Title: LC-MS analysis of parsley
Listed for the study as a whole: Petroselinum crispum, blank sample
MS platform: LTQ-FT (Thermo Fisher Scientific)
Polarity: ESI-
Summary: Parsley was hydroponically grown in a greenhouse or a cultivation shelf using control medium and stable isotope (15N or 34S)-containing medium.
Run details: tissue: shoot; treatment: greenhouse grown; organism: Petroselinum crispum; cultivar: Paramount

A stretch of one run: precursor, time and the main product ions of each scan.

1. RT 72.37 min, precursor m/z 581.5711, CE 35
Strong (>15%)	563.1359	537.2068	493.2169	423.2486	395.2854	381.0434	331.1513	319.0552	280.9600	219.0435

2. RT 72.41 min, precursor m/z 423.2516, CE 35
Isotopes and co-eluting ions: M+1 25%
Strong (>15%)	255.2599
Weak (<15%)	167.0729

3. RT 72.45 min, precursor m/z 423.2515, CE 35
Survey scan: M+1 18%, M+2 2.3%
Strong (>15%)	255.2573
Weak (<15%)	185.0825	167.0199

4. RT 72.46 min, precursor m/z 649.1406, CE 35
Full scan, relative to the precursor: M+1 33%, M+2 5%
Strong (>15%)	605.2859
Weak (<15%)	631.4255	629.0233	603.6630	602.3924	590.4854	589.4769	571.5726	552.9409	527.2864

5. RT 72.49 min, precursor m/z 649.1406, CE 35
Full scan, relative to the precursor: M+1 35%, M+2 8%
Strong (>15%)	631.7497	606.2471
Weak (<15%)	627.2250	604.2001	590.7442	589.2795	565.9182	536.9971	512.5803	395.0986

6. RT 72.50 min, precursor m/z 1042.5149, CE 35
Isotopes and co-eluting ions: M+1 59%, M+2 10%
Strong (>15%)	1025.1460	999.9395	696.0737	306.9456	306.0364
Weak (<15%)	1008.5615	985.8165	981.8246	744.9354	505.0824

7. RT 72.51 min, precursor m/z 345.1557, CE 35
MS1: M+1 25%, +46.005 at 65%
Strong (>15%)	327.2793	301.1899	281.0531	183.0659	160.9827
Weak (<15%)	326.0879	285.0178	283.2329	243.1792	159.2027

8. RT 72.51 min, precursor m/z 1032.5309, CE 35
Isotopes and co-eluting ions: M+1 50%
Strong (>15%)	1010.4238	986.8425	932.9332	306.0753
Weak (<15%)	1011.7869	972.8995	960.3306	929.1108	702.1066	288.3588

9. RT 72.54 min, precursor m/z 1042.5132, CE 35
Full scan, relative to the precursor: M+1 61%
Strong (>15%)	1025.6357	996.3226	953.1631	942.9207	307.2634	306.1371
Weak (<15%)	981.5192	878.2983	787.1003	732.0411

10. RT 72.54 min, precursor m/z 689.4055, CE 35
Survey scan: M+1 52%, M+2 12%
Strong (>15%)	645.0801	643.0657	605.2408	580.9924	541.1182
Weak (<15%)	671.2720	613.0200	601.4072	579.5999	467.7833

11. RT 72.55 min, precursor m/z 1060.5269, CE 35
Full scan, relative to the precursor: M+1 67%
Strong (>15%)	1015.0693	1013.8022	883.2821	804.5682
Weak (<15%)	1006.5848	1005.1805	974.0015	717.4948	626.5847	549.3865

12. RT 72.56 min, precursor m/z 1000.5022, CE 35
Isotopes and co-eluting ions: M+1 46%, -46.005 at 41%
Strong (>15%)	982.2180	956.5576	940.5344	938.5052	882.3018	804.6465	554.4517	397.2806	306.2004	288.2142
